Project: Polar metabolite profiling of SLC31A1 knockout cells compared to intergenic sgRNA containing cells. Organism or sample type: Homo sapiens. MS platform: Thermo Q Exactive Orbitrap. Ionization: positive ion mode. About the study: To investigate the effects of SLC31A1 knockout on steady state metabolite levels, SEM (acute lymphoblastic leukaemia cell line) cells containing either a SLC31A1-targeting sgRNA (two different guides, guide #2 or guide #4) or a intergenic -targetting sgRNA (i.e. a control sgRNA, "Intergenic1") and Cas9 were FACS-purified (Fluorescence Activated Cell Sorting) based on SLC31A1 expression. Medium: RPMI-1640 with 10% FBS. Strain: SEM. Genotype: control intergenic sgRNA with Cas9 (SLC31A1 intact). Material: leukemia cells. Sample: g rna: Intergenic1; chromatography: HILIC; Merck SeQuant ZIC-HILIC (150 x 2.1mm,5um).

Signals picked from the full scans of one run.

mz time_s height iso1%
131.086 112 3.0e5 -
292.109 112 2.8e5 -
155.093 112 2.8e5 -
291.231 112 2.7e5 -
301.216 113 1.0e6 -
206.162 113 9.1e5 -
123.080 113 5.7e5 -
309.227 113 5.1e5 -
193.122 113 4.4e5 -
149.078 113 3.8e5 -
219.101 113 3.6e5 -
217.158 113 3.5e5 -
244.206 113 3.4e5 -
181.122 113 3.4e5 -
207.159 113 3.3e5 -
190.050 113 2.8e5 -
395.036 113 2.7e5 -
287.200 113 2.6e5 -
115.075 113 2.4e5 -
223.169 113 2.3e5 -
98.071 114 1.2e6 -
117.091 114 9.0e5 -
101.071 114 8.3e5 -
501.114 114 6.3e5 -
255.159 114 5.9e5 -
165.079 114 3.7e5 -
269.138 114 3.6e5 -
123.044 114 3.6e5 -
191.143 114 3.3e5 -
321.205 114 2.9e5 -
131.107 114 2.8e5 -
271.205 114 2.4e5 -
135.080 114 2.3e5 -
378.987 115 1.5e6 21
217.107 115 1.1e6 -
163.133 115 9.7e5 -
209.153 115 6.6e5 -
153.091 115 3.6e5 -
246.068 115 3.2e5 -
318.214 115 2.4e5 -
239.154 115 2.2e5 -
251.185 116 1.2e6 -
228.123 116 4.7e5 -
109.101 116 3.4e5 -
297.130 116 3.1e5 -
130.086 116 3.0e5 -
520.333 116 2.7e5 -
151.112 116 2.6e5 -
228.196 118 2.1e6 -
356.014 118 1.2e6 -
233.080 118 9.5e5 -
299.200 118 9.0e5 -
487.098 118 4.4e5 -
283.165 118 4.3e5 -
321.019 118 3.8e5 -
225.148 118 2.6e5 -
240.162 118 2.6e5 -
114.037 119 1.0e6 -
241.170 119 7.7e5 -
392.170 119 7.6e5 -
352.132 119 6.6e5 -
117.055 119 5.6e5 -
91.054 119 4.4e5 -
333.206 119 4.1e5 -
347.015 119 3.3e5 -
307.111 119 3.0e5 -
323.016 119 2.9e5 -
165.091 119 2.7e5 -
225.196 119 2.5e5 -
85.076 120 1.6e6 -
170.117 120 1.4e6 -
357.087 120 1.1e6 -
270.170 120 7.4e5 -
438.169 120 5.9e5 -
220.133 120 4.8e5 -
237.169 120 4.0e5 -
476.306 120 3.6e5 -
189.069 120 3.6e5 -
286.201 120 3.1e5 -
331.154 120 3.1e5 -
413.189 120 2.4e5 -
250.063 121 1.5e6 12
274.201 121 1.2e6 -
242.175 121 7.6e5 -
103.087 121 6.5e5 -
216.196 121 6.3e5 -
183.102 121 6.2e5 -
373.061 121 4.1e5 -
341.138 121 3.0e5 -
230.117 121 2.9e5 -
161.096 121 2.8e5 -
732.585 121 2.5e5 -
137.096 121 2.2e5 -
303.195 121 2.2e5 -
331.190 122 9.1e5 -
473.083 122 8.9e5 32
137.060 122 7.0e5 -
432.280 122 6.6e5 -
155.106 122 5.2e5 -
181.170 122 3.6e5 -
163.148 122 3.2e5 -
190.129 122 3.0e5 -
972.731 122 2.2e5 -
184.052 123 6.5e5 -
357.133 123 4.9e5 -
276.107 123 4.4e5 -
375.143 123 3.6e5 -
207.149 123 3.3e5 -
267.097 123 2.6e5 -
227.164 123 2.6e5 -
168.138 123 2.4e5 -
170.096 123 2.3e5 -
85.076 124 1.8e6 -
388.253 124 9.8e5 -
149.109 124 5.2e5 -
228.159 124 3.2e5 -
181.159 124 2.4e5 -
158.081 124 2.2e5 -
149.055 126 9.1e5 -
193.143 126 8.3e5 -
198.185 126 7.5e5 -
180.175 126 6.2e5 -
309.126 126 4.3e5 -
170.045 126 3.7e5 -
210.040 126 3.2e5 -
731.540 126 2.2e5 -
182.045 127 4.4e5 -
395.994 127 4.1e5 -
241.154 127 3.9e5 -
180.102 127 3.5e5 -
343.295 127 3.1e5 -
266.222 127 2.6e5 -
252.069 128 2.2e6 14
135.102 128 1.8e6 -
344.227 128 1.3e6 13
236.047 128 1.3e6 -
138.055 128 1.0e6 -
238.044 128 4.2e5 -
327.201 128 3.3e5 -
330.123 128 3.2e5 -
213.076 128 3.0e5 -
413.021 128 2.7e5 -
122.096 128 2.7e5 -
179.070 128 2.5e5 -
165.031 129 6.2e5 -
491.039 129 3.2e5 -
251.175 130 9.1e5 -
226.071 130 8.9e5 -
233.124 130 3.6e5 -
269.113 130 2.9e5 -
198.040 130 2.8e5 -
230.139 130 2.6e5 -
369.351 130 2.5e5 -
89.060 130 2.3e5 -
212.164 131 1.8e6 11
283.175 131 1.3e6 -
300.201 131 1.1e6 -
230.175 131 5.2e5 -
297.108 131 4.7e5 -
190.119 131 3.9e5 -
237.160 131 3.2e5 -
208.133 131 3.0e5 -
199.083 131 2.7e5 -
183.076 133 9.0e5 -
212.055 133 8.3e5 -
299.076 133 8.1e5 -
241.034 133 5.0e5 -
171.065 133 4.0e5 -
309.206 133 2.2e5 -
151.087 134 1.5e6 -
427.095 134 1.4e6 24
85.076 134 1.1e6 -
516.008 134 6.5e5 26
263.102 134 5.3e5 -
167.107 134 3.8e5 -
87.399 134 3.1e5 -
200.145 134 2.8e5 -
485.083 134 2.7e5 -
228.050 134 2.5e5 -
156.138 134 2.5e5 -
221.044 134 2.2e5 -
227.102 135 1.6e6 -
174.149 135 1.4e6 -
256.175 135 8.3e5 -
313.967 135 7.0e5 -
451.062 135 5.5e5 -
193.133 135 5.5e5 -
164.082 135 5.0e5 -
305.156 135 4.3e5 -
196.097 135 4.0e5 -
262.151 135 3.9e5 -
389.188 135 3.8e5 -
130.086 135 3.7e5 -
387.173 135 3.7e5 -
216.123 135 3.6e5 -
204.021 135 3.3e5 -
310.248 135 2.9e5 -
241.104 135 2.5e5 -
145.072 135 2.5e5 -
274.151 135 2.5e5 -
220.060 135 2.4e5 -
253.104 135 2.4e5 -
214.180 135 2.4e5 -
473.221 135 2.3e5 -
271.114 135 2.3e5 -
206.124 135 2.3e5 -
532.012 135 2.2e5 -
365.008 136 9.0e5 -
198.149 136 7.9e5 -
135.092 136 7.1e5 -
336.064 136 5.2e5 -
367.005 136 4.9e5 -
357.162 136 4.6e5 -
267.170 136 4.0e5 -
325.136 136 3.8e5 -
355.146 136 3.7e5 -
284.133 136 3.1e5 -
186.112 136 3.0e5 -
227.988 136 2.9e5 -
183.149 136 2.6e5 -
206.066 136 2.3e5 -
225.123 136 2.3e5 -
166.086 136 2.3e5 -
136.076 136 2.2e5 -
142.050 137 3.1e5 -
197.128 137 2.4e5 -
225.076 137 2.2e5 -
221.092 138 1.1e6 25
130.123 138 2.3e5 -
202.053 140 9.5e5 -
125.107 140 2.7e5 -
137.082 141 1.9e6 -
112.087 141 1.8e6 -
73.076 141 1.4e6 -
178.123 141 1.4e6 -
98.071 141 1.4e6 -
179.093 141 1.3e6 -
101.071 141 1.3e6 -
151.098 141 1.2e6 -
126.066 141 1.1e6 -
154.097 141 1.1e6 -
136.087 141 9.2e5 -
123.066 141 9.1e5 -
193.108 141 9.0e5 -
152.082 141 9.0e5 -
102.066 141 8.7e5 -
156.077 141 8.6e5 -
167.092 141 8.4e5 -
155.093 141 8.2e5 -
149.082 141 8.2e5 -
110.071 141 7.7e5 -
138.066 141 7.7e5 -
122.071 141 7.7e5 -
97.076 141 7.6e5 -
181.108 141 7.5e5 -
170.092 141 7.4e5 -
194.104 141 7.3e5 -
175.098 141 7.2e5 -
163.098 141 6.9e5 -
165.077 141 6.6e5 -
169.108 141 6.5e5 -
191.093 141 6.4e5 -
208.119 141 6.2e5 -
220.119 141 6.0e5 -
161.082 141 5.6e5 -
206.103 141 5.6e5 -
141.077 141 5.4e5 -
153.077 141 5.3e5 -
164.093 141 4.9e5 -
197.103 141 4.7e5 -
218.103 141 4.7e5 -
207.124 141 4.6e5 -
176.093 141 4.6e5 -
113.071 141 4.5e5 -
205.108 141 4.4e5 -
182.092 141 4.3e5 -
142.061 141 4.3e5 -
117.066 141 4.1e5 -
165.113 141 4.1e5 -
128.082 141 3.8e5 -
139.098 141 3.8e5 -
133.086 141 3.8e5 -
134.071 141 3.7e5 -
131.082 141 3.6e5 -
184.108 141 3.4e5 -
221.103 141 3.3e5 -
114.066 141 3.3e5 -
150.066 141 3.0e5 -
177.112 141 3.0e5 -
143.082 141 2.9e5 -
126.103 141 2.8e5 -
194.092 141 2.8e5 -
244.118 141 2.3e5 -
213.087 142 1.2e6 -
212.149 142 2.6e5 -
162.055 142 2.2e5 -
155.118 143 2.3e5 -
194.085 144 6.9e5 -
301.118 144 3.9e5 -
154.050 145 2.2e6 6
199.071 145 8.8e5 -
190.098 145 3.6e5 -
195.040 145 2.7e5 -
226.107 145 2.2e5 -
168.079 146 7.3e5 -
136.039 146 6.5e5 -
169.133 146 5.9e5 -
124.076 146 5.3e5 -
241.071 146 3.2e5 -
136.063 148 1.8e6 9
120.068 148 7.0e5 -
193.097 148 2.6e5 -
202.071 148 2.4e5 -
119.060 148 2.3e5 -
150.055 149 9.7e5 -
222.052 149 7.4e5 -
201.076 149 3.2e5 -
239.066 149 2.6e5 -
193.078 149 2.5e5 -
229.090 149 2.2e5 -
86.060 150 7.8e5 -
148.060 150 6.3e5 -
198.053 150 5.2e5 -
271.055 150 3.3e5 -
308.069 150 3.2e5 -
166.071 150 2.3e5 -
127.087 151 4.9e5 -
126.091 151 3.1e5 -
149.045 151 2.7e5 -
182.081 152 1.7e6 11
194.117 152 5.0e5 -
255.134 152 4.1e5 -
103.087 152 3.1e5 -
339.118 152 2.6e5 -
138.091 153 7.5e5 -
148.087 155 8.2e5 -
127.039 155 7.6e5 -
241.082 156 9.3e5 14
183.113 156 4.0e5 -
287.139 156 2.6e5 -
151.087 157 1.9e6 11
127.050 157 9.2e5 -
207.076 157 6.5e5 -
107.060 157 6.2e5 -
256.081 157 6.1e5 -
245.065 157 3.7e5 -
250.051 157 3.5e5 -
142.086 157 3.5e5 -
110.060 158 1.1e6 -
192.065 158 2.9e5 -
116.016 158 2.6e5 -
245.138 158 2.5e5 -
251.102 159 2.2e6 15
208.016 159 1.1e6 12
168.123 159 7.4e5 -
279.097 159 4.9e5 -
89.060 159 4.0e5 -
233.092 159 3.8e5 -
229.071 159 2.6e5 -
182.045 160 1.5e6 -
269.113 160 1.2e6 -
225.087 160 7.3e5 -
397.155 160 2.8e5 -
260.076 160 2.2e5 -
85.076 161 2.0e6 -
214.071 161 1.8e6 10
98.071 161 7.2e5 -
154.086 161 5.1e5 -
170.045 161 4.4e5 -
229.154 161 2.3e5 -
294.054 163 1.3e6 11
185.044 163 2.5e5 -
153.066 164 2.0e6 6
130.086 164 5.0e5 -
194.081 164 4.8e5 -
313.175 164 4.4e5 -
205.097 164 2.5e5 -
163.050 164 2.5e5 -
366.075 165 1.1e6 20
169.050 165 9.8e5 -
242.066 165 8.9e5 -
437.046 165 5.2e5 24
131.081 165 4.8e5 -
185.128 165 3.5e5 -
122.024 165 2.4e5 -
243.134 165 2.2e5 -
218.066 166 6.1e5 -
568.991 166 5.2e5 28
304.102 166 3.3e5 -
206.139 166 3.0e5 -
298.097 167 6.2e5 -
240.048 167 4.6e5 -
223.108 167 3.7e5 -
282.097 168 4.0e5 -
96.044 170 2.1e6 -
218.048 170 3.9e5 -
313.136 170 3.4e5 -
259.055 170 2.9e5 -
181.078 170 2.9e5 -
156.029 170 2.3e5 -
